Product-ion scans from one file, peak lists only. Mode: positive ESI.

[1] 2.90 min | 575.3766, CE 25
mz & INTENSITY \\
57.0697 & 12 \\
67.0541 & 12 \\
71.0853 & 5 \\
81.0696 & 43 \\
83.0854 & 11 \\
95.0853 & 45 \\
97.1008 & 6 \\
100.0757 & 374 \\
109.1008 & 31 \\
123.1165 & 12 \\
154.0859 & 32 \\
191.1390 & 67 \\
232.1653 & 23 \\
239.2369 & 7 \\
262.2525 & 5 \\
263.2367 & 20 \\
331.2340 & 33 \\
344.2178 & 70 \\
367.2340 & 19 \\
385.2445 & 381 \\
386.2479 & 31 \\
502.3239 & 50 \\
514.3250 & 22 \\
575.3764 & 999 \\

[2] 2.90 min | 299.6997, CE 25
mz & INTENSITY \\
81.0699 & 10 \\
128.1069 & 12 \\
153.1022 & 18 \\
154.0862 & 561 \\
155.0895 & 36 \\
171.1127 & 45 \\
172.0968 & 999 \\
173.1002 & 65 \\
175.1153 & 24 \\
184.1206 & 15 \\
189.1233 & 73 \\
196.1444 & 42 \\
197.1285 & 32 \\
206.1433 & 73 \\
214.1550 & 162 \\
215.1585 & 10 \\
227.1628 & 118 \\
257.1972 & 10 \\
260.1680 & 23 \\
269.1732 & 25 \\
281.6890 & 14 \\
290.6945 & 227 \\
291.1853 & 82 \\
291.6861 & 25 \\
299.6996 & 256 \\

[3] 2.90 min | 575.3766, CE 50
mz & INTENSITY \\
55.0542 & 13 \\
56.0495 & 71 \\
57.0698 & 12 \\
67.0543 & 27 \\
69.0699 & 10 \\
79.0542 & 11 \\
81.0699 & 31 \\
82.0651 & 13 \\
93.0699 & 11 \\
95.0855 & 31 \\
100.0757 & 931 \\
101.0790 & 23 \\
109.1011 & 11 \\
110.0600 & 14 \\
110.0965 & 45 \\
118.0862 & 52 \\
126.0913 & 20 \\
136.0756 & 24 \\
143.1178 & 15 \\
144.1017 & 17 \\
153.1022 & 34 \\
154.0862 & 999 \\
155.0896 & 41 \\
171.1127 & 77 \\
172.0968 & 90 \\
191.1390 & 28 \\
196.1444 & 175 \\
197.1284 & 170 \\
214.1550 & 54 \\
215.1389 & 55 \\
217.1547 & 17 \\
232.1656 & 38 \\
367.2335 & 36 \\
385.2444 & 22 \\

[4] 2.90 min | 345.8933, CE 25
mz & INTENSITY \\
58.0652 & 54 \\
102.0914 & 404 \\
103.0947 & 18 \\
118.0863 & 38 \\
135.1127 & 31 \\
154.0862 & 456 \\
155.0896 & 35 \\
158.0813 & 23 \\
171.1128 & 14 \\
172.0968 & 999 \\
173.1002 & 74 \\
184.1206 & 20 \\
197.1285 & 179 \\
198.1318 & 15 \\
214.1551 & 14 \\
215.1389 & 35 \\
221.1389 & 56 \\
230.1443 & 131 \\
244.1693 & 126 \\
245.1495 & 25 \\
251.1733 & 37 \\
263.1599 & 97 \\
264.1635 & 12 \\
270.1814 & 96 \\
271.1855 & 17 \\
272.1971 & 23 \\
278.1787 & 24 \\
288.1918 & 239 \\
289.1980 & 60 \\
290.2076 & 56 \\
297.2284 & 29 \\
301.7154 & 26 \\
315.2390 & 28 \\
331.2347 & 14 \\
336.7188 & 37 \\
345.8934 & 64 \\

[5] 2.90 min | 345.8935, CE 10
mz & INTENSITY \\
172.0967 & 11 \\
230.1444 & 7 \\
289.1992 & 5 \\
345.8935 & 999 \\

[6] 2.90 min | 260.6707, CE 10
mz & INTENSITY \\
62.0602 & 249 \\
154.0863 & 125 \\
166.1207 & 13 \\
172.0969 & 312 \\
173.1003 & 23 \\
197.1286 & 78 \\
215.1391 & 493 \\
216.1428 & 43 \\
221.1391 & 314 \\
230.1444 & 776 \\
231.1471 & 22 \\
237.9087 & 11 \\
241.8841 & 45 \\
242.0115 & 23 \\
243.1513 & 12 \\
243.1638 & 33 \\
245.1498 & 20 \\
252.1679 & 999 \\

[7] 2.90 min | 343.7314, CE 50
mz & INTENSITY \\
55.0542 & 12 \\
70.0650 & 10 \\
71.0605 & 57 \\
72.0445 & 30 \\
82.0652 & 51 \\
83.0491 & 11 \\
87.0916 & 10 \\
99.0678 & 13 \\
100.0756 & 17 \\
110.0600 & 52 \\
110.0965 & 55 \\
111.0439 & 11 \\
114.1026 & 50 \\
115.0867 & 25 \\
118.0861 & 11 \\
126.0913 & 55 \\
136.0756 & 18 \\
144.1019 & 17 \\
153.1022 & 118 \\
154.0862 & 999 \\
155.0896 & 80 \\
171.1128 & 124 \\
172.0968 & 46 \\
174.0759 & 10 \\
175.1153 & 17 \\
184.1206 & 114 \\
196.1444 & 168 \\
197.1285 & 171 \\
198.1319 & 15 \\
214.1549 & 50 \\
215.1391 & 35 \\

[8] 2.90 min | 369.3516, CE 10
mz & INTENSITY \\
135.1164 & 14 \\
147.1165 & 17 \\
149.1321 & 8 \\
161.1322 & 20 \\
189.1634 & 9 \\
203.1791 & 6 \\
243.2105 & 8 \\
305.8434 & 9 \\
325.0038 & 20 \\
335.0193 & 8 \\
336.0198 & 7 \\
345.8081 & 73 \\
346.8073 & 8 \\
346.8308 & 8 \\
351.0314 & 7 \\
353.0295 & 10 \\
354.0292 & 7 \\
363.8186 & 70 \\
364.8193 & 6 \\
369.3514 & 999 \\

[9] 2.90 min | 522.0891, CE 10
mz & INTENSITY \\
177.0850 & 999 \\
178.0886 & 37 \\
235.0908 & 366 \\
236.0943 & 13 \\
347.0159 & 35 \\
486.0640 & 13 \\
522.0887 & 320 \\

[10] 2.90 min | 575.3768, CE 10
mz & INTENSITY \\
574.5558 & 40 \\
575.3766 & 999 \\
575.5036 & 232 \\
575.5569 & 26 \\

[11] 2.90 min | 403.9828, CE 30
mz & INTENSITY \\
80.9461 & 63 \\
154.0849 & 84 \\
171.1368 & 112 \\
217.9176 & 131 \\
229.0484 & 66 \\
233.0437 & 176 \\
235.9283 & 97 \\
247.0591 & 78 \\
258.9442 & 71 \\
262.9391 & 116 \\
264.9874 & 59 \\
272.9599 & 84 \\
273.0387 & 74 \\
276.9551 & 206 \\
277.0079 & 69 \\
288.9312 & 187 \\
288.9544 & 77 \\
290.9704 & 156 \\
298.9391 & 158 \\
299.9471 & 68 \\
303.9421 & 64 \\
313.9869 & 573 \\
316.9499 & 295 \\
317.9572 & 109 \\
322.9843 & 63 \\
331.9970 & 312 \\
339.9666 & 58 \\
344.9692 & 61 \\
357.9768 & 428 \\
359.9924 & 149 \\
362.9796 & 59 \\
375.9875 & 794 \\
376.9905 & 68 \\
378.0028 & 235 \\
393.9981 & 999 \\
395.0010 & 76 \\

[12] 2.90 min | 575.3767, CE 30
mz & INTENSITY \\
57.0697 & 23 \\
67.0541 & 28 \\
71.0853 & 24 \\
81.0698 & 49 \\
83.0853 & 23 \\
85.1010 & 16 \\
95.0855 & 67 \\
97.1010 & 19 \\
100.0757 & 999 \\
101.0788 & 25 \\
109.1010 & 41 \\
121.1009 & 14 \\
123.1165 & 24 \\
154.0861 & 197 \\
161.1280 & 18 \\
171.1125 & 20 \\
191.1389 & 161 \\
196.1442 & 24 \\
197.1283 & 20 \\
214.1548 & 46 \\
215.1388 & 25 \\
217.1544 & 24 \\
232.1654 & 96 \\
234.1807 & 15 \\
263.2369 & 20 \\
331.2336 & 60 \\
344.2177 & 80 \\
367.2337 & 93 \\
385.2443 & 770 \\
386.2478 & 83 \\
502.3228 & 78 \\
514.3226 & 22 \\
575.3763 & 502 \\

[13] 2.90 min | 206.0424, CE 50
mz & INTENSITY \\
55.0543 & 40 \\
55.9345 & 99 \\
56.9649 & 999 \\
58.9951 & 37 \\
60.0445 & 41 \\
61.0398 & 47 \\
67.0543 & 37 \\
70.0288 & 54 \\
72.9372 & 42 \\
79.0543 & 82 \\
84.0809 & 142 \\
84.9598 & 527 \\
85.0285 & 38 \\
90.9478 & 44 \\
91.0543 & 107 \\
93.0699 & 41 \\
95.0492 & 39 \\
97.0076 & 39 \\
98.9754 & 117 \\
102.9703 & 128 \\
103.0543 & 78 \\
105.0699 & 83 \\
107.0492 & 47 \\
116.9860 & 129 \\
116.9971 & 38 \\
118.0651 & 51 \\
120.0808 & 123 \\
120.9808 & 60 \\
132.0420 & 985 \\
133.0452 & 39 \\
134.9965 & 121 \\
135.0077 & 69 \\
160.0756 & 229 \\
164.0706 & 57 \\
188.0707 & 36 \\
201.0070 & 41 \\

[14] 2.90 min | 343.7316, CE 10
mz & INTENSITY \\
334.7264 & 63 \\
335.2209 & 8 \\
335.7201 & 8 \\
343.7316 & 999 \\

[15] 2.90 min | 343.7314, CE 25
mz & INTENSITY \\
71.0604 & 72 \\
114.1026 & 140 \\
115.0866 & 81 \\
154.0862 & 559 \\
155.0895 & 71 \\
171.1127 & 108 \\
172.0968 & 242 \\
184.1205 & 61 \\
196.1446 & 26 \\
197.1285 & 219 \\
198.1318 & 24 \\
203.0552 & 24 \\
214.1551 & 86 \\
215.1389 & 660 \\
216.1425 & 59 \\
219.1472 & 88 \\
228.1522 & 28 \\
232.1656 & 128 \\
269.1734 & 243 \\
290.6942 & 137 \\
291.1851 & 52 \\
299.6996 & 999 \\
300.2011 & 272 \\
300.7025 & 42 \\
304.2000 & 138 \\
320.7287 & 66 \\
321.2227 & 29 \\
325.7209 & 89 \\
326.2112 & 85 \\
326.7159 & 23 \\
329.7342 & 112 \\
330.2355 & 40 \\
334.7262 & 749 \\
335.2224 & 235 \\
335.7183 & 30 \\
343.7315 & 236 \\

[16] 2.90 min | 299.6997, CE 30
mz & INTENSITY \\
55.0542 & 11 \\
69.0699 & 11 \\
81.0699 & 13 \\
82.0651 & 13 \\
95.0855 & 13 \\
100.0757 & 10 \\
101.0597 & 12 \\
109.1011 & 11 \\
110.0600 & 23 \\
110.0964 & 12 \\
111.0441 & 15 \\
126.0914 & 26 \\
128.1069 & 21 \\
153.1022 & 78 \\
154.0862 & 999 \\
155.0895 & 67 \\
171.1128 & 75 \\
172.0968 & 873 \\
173.1002 & 53 \\
175.1153 & 107 \\
184.1206 & 38 \\
189.1233 & 31 \\
196.1445 & 161 \\
197.1286 & 80 \\
197.1474 & 12 \\
206.1434 & 114 \\
214.1550 & 394 \\
215.1586 & 29 \\
227.1628 & 71 \\
257.1973 & 29 \\
260.1681 & 29 \\
281.6890 & 13 \\
290.6945 & 103 \\
291.1865 & 23 \\
299.6996 & 26 \\

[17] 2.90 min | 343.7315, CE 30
mz & INTENSITY \\
71.0604 & 87 \\
72.0444 & 20 \\
72.0808 & 24 \\
110.0964 & 37 \\
114.1026 & 131 \\
115.0866 & 70 \\
153.1021 & 38 \\
154.0862 & 999 \\
155.0895 & 102 \\
171.1128 & 167 \\
172.0968 & 244 \\
173.1001 & 21 \\
184.1206 & 156 \\
196.1444 & 72 \\
197.1285 & 316 \\
198.1320 & 27 \\
213.1236 & 19 \\
214.1549 & 121 \\
215.1390 & 539 \\
216.1427 & 43 \\
219.1471 & 79 \\
231.1815 & 21 \\
232.1656 & 68 \\
260.1683 & 19 \\
269.1733 & 225 \\
284.2083 & 27 \\
284.2670 & 19 \\
290.6944 & 103 \\
291.1859 & 44 \\
299.6997 & 313 \\
300.2013 & 84 \\
304.1999 & 65 \\
325.7210 & 27 \\
326.2125 & 26 \\
334.7260 & 83 \\
335.2185 & 22 \\

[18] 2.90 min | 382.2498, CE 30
mz & INTENSITY \\
92.0706 & 21 \\
110.0964 & 33 \\
118.0862 & 73 \\
135.1126 & 22 \\
154.0862 & 850 \\
155.0895 & 61 \\
171.1127 & 41 \\
172.0968 & 99 \\
184.1206 & 151 \\
196.1445 & 44 \\
197.1284 & 396 \\
198.1321 & 32 \\
214.1550 & 60 \\
215.1390 & 999 \\
216.1426 & 86 \\
221.1388 & 27 \\
227.1390 & 16 \\
228.1229 & 13 \\
230.1539 & 40 \\
245.1496 & 70 \\
270.1810 & 12 \\
275.1837 & 17 \\
287.2076 & 23 \\
288.1917 & 80 \\
288.6935 & 12 \\
289.1759 & 20 \\
305.2182 & 69 \\
306.2026 & 223 \\
307.2061 & 31 \\
336.7181 & 93 \\
337.2195 & 28 \\
349.2238 & 16 \\
367.2339 & 187 \\
368.2371 & 32 \\
382.2495 & 64 \\

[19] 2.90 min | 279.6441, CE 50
mz & INTENSITY \\
56.9648 & 72 \\
67.0543 & 82 \\
81.0700 & 92 \\
82.0652 & 92 \\
110.0965 & 79 \\
118.0863 & 78 \\
126.0915 & 77 \\
128.1070 & 83 \\
135.0679 & 184 \\
136.0757 & 65 \\
141.0679 & 79 \\
148.0575 & 125 \\
148.0757 & 88 \\
149.0233 & 92 \\
153.1023 & 221 \\
154.0758 & 218 \\
154.0862 & 999 \\
155.0896 & 67 \\
157.0628 & 76 \\
157.0810 & 100 \\
163.0810 & 545 \\
166.0176 & 101 \\
176.0707 & 95 \\
181.0811 & 67 \\
183.0441 & 130 \\
184.0281 & 316 \\
185.0941 & 85 \\
194.0993 & 123 \\
197.0598 & 211 \\
197.1285 & 172 \\
209.0599 & 180 \\
210.0439 & 75 \\
215.0704 & 156 \\
227.0704 & 224 \\
228.0544 & 83 \\
253.0860 & 84 \\

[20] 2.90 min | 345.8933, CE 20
mz & INTENSITY \\
58.0652 & 27 \\
102.0914 & 298 \\
118.0863 & 15 \\
135.1127 & 16 \\
154.0862 & 234 \\
155.0894 & 20 \\
172.0968 & 999 \\
173.1002 & 78 \\
197.1284 & 79 \\
215.1387 & 24 \\
221.1391 & 67 \\
230.1442 & 336 \\
244.1695 & 230 \\
251.1730 & 43 \\
263.1601 & 123 \\
264.1631 & 18 \\
270.1813 & 45 \\
276.1772 & 26 \\
288.1917 & 166 \\
289.1993 & 148 \\
289.7009 & 27 \\
290.2078 & 48 \\
297.8694 & 17 \\
301.7150 & 17 \\
315.2390 & 21 \\
328.1870 & 12 \\
336.2278 & 33 \\
336.7177 & 64 \\
337.2187 & 30 \\
339.8899 & 28 \\
345.8932 & 980 \\

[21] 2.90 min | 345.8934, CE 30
mz & INTENSITY \\
58.0651 & 79 \\
102.0913 & 491 \\
103.0945 & 19 \\
110.0963 & 39 \\
118.0862 & 73 \\
135.1126 & 52 \\
154.0862 & 802 \\
155.0895 & 64 \\
158.0810 & 59 \\
171.1129 & 23 \\
172.0968 & 999 \\
173.1001 & 65 \\
184.1207 & 19 \\
196.1443 & 21 \\
197.1284 & 345 \\
198.1318 & 28 \\
214.1551 & 22 \\
215.1392 & 29 \\
221.1389 & 29 \\
230.1442 & 37 \\
240.1707 & 24 \\
244.1696 & 44 \\
245.1496 & 33 \\
251.1730 & 24 \\
263.1600 & 69 \\
270.1812 & 161 \\
271.1852 & 18 \\
272.1966 & 31 \\
288.1917 & 247 \\
289.1956 & 34 \\
290.2079 & 47 \\
297.2279 & 50 \\
301.7157 & 18 \\
315.2385 & 25 \\
328.1867 & 19 \\
336.7185 & 19 \\

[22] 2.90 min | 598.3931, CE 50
mz & INTENSITY \\
52.9409 & 12 \\
67.0543 & 11 \\
87.0915 & 26 \\
102.0984 & 10 \\
110.0599 & 29 \\
110.0963 & 160 \\
112.0868 & 29 \\
126.0911 & 34 \\
153.1022 & 561 \\
154.0861 & 999 \\
155.0893 & 13 \\
164.9205 & 38 \\
171.1127 & 144 \\
172.0967 & 300 \\
196.1445 & 414 \\
197.1284 & 494 \\
198.1315 & 36 \\
214.1550 & 542 \\
215.1389 & 40 \\
232.1662 & 10 \\
239.1865 & 37 \\
240.1707 & 10 \\
257.1970 & 58 \\
294.8723 & 10 \\
367.2333 & 53 \\
519.8246 & 10 \\
583.8596 & 10 \\

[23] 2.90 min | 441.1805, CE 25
mz & INTENSITY \\
57.0701 & 25 \\
71.0857 & 24 \\
89.0598 & 50 \\
101.0710 & 46 \\
110.0714 & 40 \\
120.0810 & 322 \\
121.0649 & 33 \\
127.0867 & 40 \\
130.0499 & 50 \\
133.0862 & 43 \\
147.0764 & 167 \\
155.0816 & 61 \\
165.0912 & 32 \\
203.1180 & 170 \\
209.1397 & 65 \\
210.0503 & 36 \\
214.0863 & 999 \\
215.0899 & 90 \\
230.1136 & 76 \\
231.1129 & 118 \\
237.1345 & 66 \\
259.0746 & 30 \\
277.0856 & 23 \\
277.9644 & 29 \\
278.0847 & 75 \\
286.0362 & 29 \\
286.1404 & 29 \\
294.1118 & 343 \\
295.1110 & 601 \\
296.1145 & 52 \\
315.1572 & 22 \\
327.0915 & 63 \\
360.1558 & 24 \\
377.1816 & 271 \\
378.1855 & 38 \\
441.1794 & 109 \\

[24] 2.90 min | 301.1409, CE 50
mz & INTENSITY \\
51.9398 & 87 \\
55.0543 & 268 \\
56.9648 & 999 \\
57.0699 & 163 \\
62.9817 & 125 \\
67.0542 & 148 \\
69.0699 & 155 \\
70.0652 & 246 \\
72.0807 & 559 \\
79.0541 & 90 \\
81.0699 & 175 \\
84.0442 & 108 \\
84.0807 & 191 \\
84.9597 & 381 \\
85.0282 & 138 \\
86.0964 & 739 \\
89.0595 & 100 \\
91.0541 & 123 \\
93.0696 & 101 \\
95.0854 & 130 \\
98.9751 & 97 \\
102.9701 & 92 \\
105.0698 & 113 \\
116.9859 & 142 \\
120.0807 & 161 \\
120.9805 & 89 \\
131.0853 & 94 \\
134.9963 & 120 \\
146.9962 & 154 \\
172.9430 & 100 \\
178.0539 & 117 \\
178.2276 & 92 \\
190.9534 & 190 \\
192.9146 & 151 \\
196.0643 & 83 \\
246.9106 & 89 \\

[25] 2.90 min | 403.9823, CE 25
mz & INTENSITY \\
171.1368 & 84 \\
229.0487 & 40 \\
233.0437 & 128 \\
247.0593 & 59 \\
258.9443 & 53 \\
262.9389 & 47 \\
264.9873 & 40 \\
272.9598 & 43 \\
273.0388 & 175 \\
276.9547 & 91 \\
288.9312 & 89 \\
290.9704 & 86 \\
291.0494 & 84 \\
298.9389 & 164 \\
299.9470 & 51 \\
302.9342 & 51 \\
303.9415 & 40 \\
313.9869 & 191 \\
316.9502 & 350 \\
317.9578 & 85 \\
324.0007 & 69 \\
331.9975 & 107 \\
334.0125 & 74 \\
339.9672 & 43 \\
357.9761 & 201 \\
359.9923 & 382 \\
362.9791 & 58 \\
367.3351 & 55 \\
375.9873 & 736 \\
376.9905 & 62 \\
378.0031 & 577 \\
379.0057 & 43 \\
385.3469 & 82 \\
393.9980 & 999 \\
395.0011 & 71 \\
403.9812 & 124 \\

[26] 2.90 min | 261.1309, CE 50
mz & INTENSITY \\
55.0541 & 135 \\
55.9342 & 180 \\
56.0493 & 115 \\
56.9646 & 999 \\
57.0697 & 74 \\
61.0105 & 70 \\
67.0541 & 117 \\
69.0332 & 55 \\
69.0697 & 92 \\
70.0650 & 100 \\
72.0806 & 85 \\
72.9369 & 74 \\
79.0541 & 102 \\
81.0697 & 97 \\
82.0648 & 56 \\
84.0442 & 111 \\
84.0806 & 169 \\
84.9595 & 448 \\
85.0282 & 99 \\
86.0962 & 68 \\
90.9475 & 121 \\
91.0541 & 173 \\
93.0697 & 113 \\
95.0853 & 66 \\
98.9752 & 84 \\
102.9702 & 123 \\
105.0697 & 90 \\
107.0853 & 61 \\
108.9580 & 65 \\
116.9857 & 107 \\
120.0806 & 159 \\
120.9807 & 88 \\
134.9963 & 117 \\
146.9963 & 84 \\
149.0045 & 55 \\
161.0120 & 77 \\

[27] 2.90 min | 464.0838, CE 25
mz & INTENSITY \\
102.0532 & 138 \\
110.0694 & 20 \\
119.0797 & 95 \\
159.0748 & 43 \\
171.1364 & 15 \\
177.0854 & 999 \\
178.0890 & 28 \\
199.0675 & 16 \\
217.0806 & 16 \\
229.0478 & 16 \\
235.0913 & 195 \\
243.0317 & 63 \\
244.0131 & 15 \\
245.0207 & 24 \\
247.0588 & 20 \\
273.0383 & 132 \\
287.9771 & 11 \\
289.0107 & 124 \\
291.0493 & 72 \\
317.0026 & 55 \\
333.9529 & 14 \\
393.9749 & 14 \\
396.9932 & 30 \\
436.9574 & 24 \\
440.8432 & 26 \\
440.9856 & 31 \\
441.8425 & 12 \\
454.9665 & 40 \\

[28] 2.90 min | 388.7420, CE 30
mz & INTENSITY \\
102.0913 & 47 \\
110.0963 & 36 \\
118.0864 & 29 \\
148.0969 & 49 \\
153.1021 & 32 \\
154.0863 & 999 \\
155.0896 & 73 \\
166.1074 & 861 \\
167.1107 & 53 \\
171.1128 & 108 \\
172.0969 & 193 \\
196.1449 & 35 \\
197.1284 & 427 \\
198.1317 & 40 \\
215.1394 & 70 \\
243.1619 & 33 \\
245.1487 & 22 \\
252.1705 & 40 \\
269.1738 & 75 \\
270.1812 & 46 \\
288.1919 & 54 \\
297.1862 & 183 \\
297.6884 & 63 \\
305.6997 & 149 \\
306.1907 & 463 \\
306.6928 & 136 \\
307.1950 & 22 \\
324.1937 & 22 \\
325.2099 & 121 \\
342.2024 & 41 \\
362.2296 & 86 \\
379.7377 & 52 \\
380.2365 & 20 \\
388.7419 & 307 \\

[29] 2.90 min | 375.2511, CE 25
mz & INTENSITY \\
60.0443 & 18 \\
84.9595 & 21 \\
116.9717 & 16 \\
178.2266 & 15 \\
200.1183 & 33 \\
203.9034 & 22 \\
219.9661 & 23 \\
236.8778 & 23 \\
245.9255 & 14 \\
254.8890 & 29 \\
264.8731 & 55 \\
280.8139 & 20 \\
282.8832 & 33 \\
287.9018 & 14 \\
288.9560 & 21 \\
292.8657 & 25 \\
294.8230 & 35 \\
306.8129 & 16 \\
308.8083 & 20 \\
312.8344 & 89 \\
313.9864 & 16 \\
316.8557 & 25 \\
318.9673 & 16 \\
323.8159 & 21 \\
324.8029 & 49 \\
329.8097 & 24 \\
330.9685 & 15 \\
333.8112 & 14 \\
333.8531 & 25 \\
334.8065 & 13 \\
334.8663 & 17 \\
351.8279 & 43 \\
352.7986 & 20 \\
352.8324 & 18 \\
357.9771 & 20 \\
375.2507 & 999 \\

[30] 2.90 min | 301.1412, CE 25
mz & INTENSITY \\
57.0699 & 57 \\
62.0601 & 59 \\
70.0651 & 67 \\
71.0855 & 55 \\
72.0809 & 430 \\
80.9479 & 102 \\
81.0697 & 64 \\
83.0855 & 55 \\
84.9597 & 85 \\
85.0285 & 71 \\
86.0965 & 192 \\
89.0598 & 312 \\
95.0854 & 70 \\
116.0704 & 56 \\
117.1023 & 132 \\
133.0859 & 173 \\
141.0546 & 56 \\
143.0448 & 81 \\
151.0864 & 72 \\
157.1334 & 278 \\
164.9205 & 80 \\
171.0052 & 305 \\
175.0077 & 82 \\
177.0066 & 57 \\
185.1284 & 230 \\
189.0158 & 687 \\
190.9535 & 66 \\
200.0231 & 60 \\
218.0335 & 74 \\
220.9054 & 61 \\
222.0439 & 231 \\
240.0545 & 180 \\
240.9070 & 56 \\
246.8888 & 88 \\
258.1445 & 74 \\
301.1413 & 999 \\

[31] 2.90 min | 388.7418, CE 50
mz & INTENSITY \\
55.0542 & 11 \\
56.0495 & 13 \\
58.0651 & 14 \\
70.0650 & 11 \\
82.0652 & 47 \\
100.0757 & 45 \\
102.0913 & 26 \\
104.0705 & 25 \\
110.0601 & 45 \\
110.0965 & 116 \\
111.0440 & 10 \\
117.1022 & 10 \\
118.0863 & 49 \\
126.0913 & 54 \\
130.0862 & 21 \\
136.0524 & 15 \\
136.0759 & 30 \\
143.0814 & 10 \\
148.0968 & 28 \\
153.1022 & 70 \\
154.0862 & 999 \\
155.0896 & 73 \\
166.1074 & 151 \\
171.1127 & 67 \\
172.0969 & 62 \\
184.1206 & 19 \\
192.1232 & 14 \\
196.1445 & 71 \\
197.1284 & 335 \\
198.1320 & 28 \\
214.1551 & 15 \\
215.1393 & 13 \\
227.1389 & 16 \\
234.1466 & 12 \\
270.1812 & 42 \\

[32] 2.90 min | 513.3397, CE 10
mz & INTENSITY \\
513.3395 & 999 \\

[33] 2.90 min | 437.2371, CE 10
mz & INTENSITY \\
436.2206 & 9 \\
436.7213 & 11 \\
437.1262 & 33 \\
437.2369 & 999 \\
437.2917 & 9 \\

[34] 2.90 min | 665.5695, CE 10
mz & INTENSITY \\
665.5691 & 738 \\
665.8194 & 999 \\

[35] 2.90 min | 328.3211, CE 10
mz & INTENSITY \\
72.0807 & 12 \\
328.3209 & 999 \\

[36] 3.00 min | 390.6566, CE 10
mz & INTENSITY \\
110.0709 & 8 \\
148.0600 & 5 \\
149.0230 & 10 \\
253.0926 & 6 \\
317.1301 & 12 \\
381.6511 & 8 \\
390.6565 & 999 \\

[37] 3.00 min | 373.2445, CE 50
mz & INTENSITY \\
56.0495 & 12 \\
62.0601 & 11 \\
74.0601 & 20 \\
82.0652 & 45 \\
100.0758 & 88 \\
110.0601 & 45 \\
110.0965 & 80 \\
117.1023 & 13 \\
118.0863 & 84 \\
126.0914 & 48 \\
135.1127 & 11 \\
136.0757 & 22 \\
144.1019 & 17 \\
148.0968 & 11 \\
153.1023 & 60 \\
154.0863 & 999 \\
155.0896 & 70 \\
171.1128 & 52 \\
172.0968 & 82 \\
184.1206 & 51 \\
196.1445 & 119 \\
197.1285 & 248 \\
198.1320 & 21 \\
214.1550 & 30 \\
215.1391 & 29 \\
227.1392 & 18 \\
245.1496 & 14 \\
270.1815 & 26 \\

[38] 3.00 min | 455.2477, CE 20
mz & INTENSITY \\
397.1751 & 6 \\
455.2474 & 999 \\

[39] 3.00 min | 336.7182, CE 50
mz & INTENSITY \\
55.0543 & 16 \\
70.0652 & 11 \\
82.0652 & 75 \\
83.0492 & 16 \\
99.0679 & 20 \\
100.0757 & 20 \\
108.0808 & 12 \\
110.0601 & 73 \\
110.0965 & 121 \\
111.0442 & 13 \\
118.0863 & 105 \\
126.0914 & 80 \\
135.1127 & 19 \\
136.0757 & 21 \\
143.0815 & 15 \\
153.1023 & 170 \\
154.0863 & 999 \\
155.0895 & 72 \\
171.1128 & 130 \\
172.0969 & 74 \\
175.1153 & 30 \\
184.1207 & 37 \\
196.1446 & 50 \\
197.1285 & 284 \\
198.1320 & 24 \\
214.1550 & 74 \\
215.1393 & 14 \\
270.1813 & 35 \\

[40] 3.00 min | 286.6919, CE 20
mz & INTENSITY \\
154.0863 & 191 \\
155.0897 & 12 \\
171.1129 & 65 \\
172.0968 & 372 \\
173.1002 & 23 \\
184.1207 & 126 \\
189.1235 & 59 \\
193.1260 & 82 \\
196.1445 & 13 \\
197.1286 & 11 \\
214.1552 & 45 \\
231.1818 & 11 \\
269.1735 & 133 \\
270.1663 & 50 \\
278.1787 & 999 \\
279.1817 & 38 \\
286.6920 & 177 \\

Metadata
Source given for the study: Homo sapiens
Data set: Recurrent unidentified spectra of human plasma (consensus spectra)
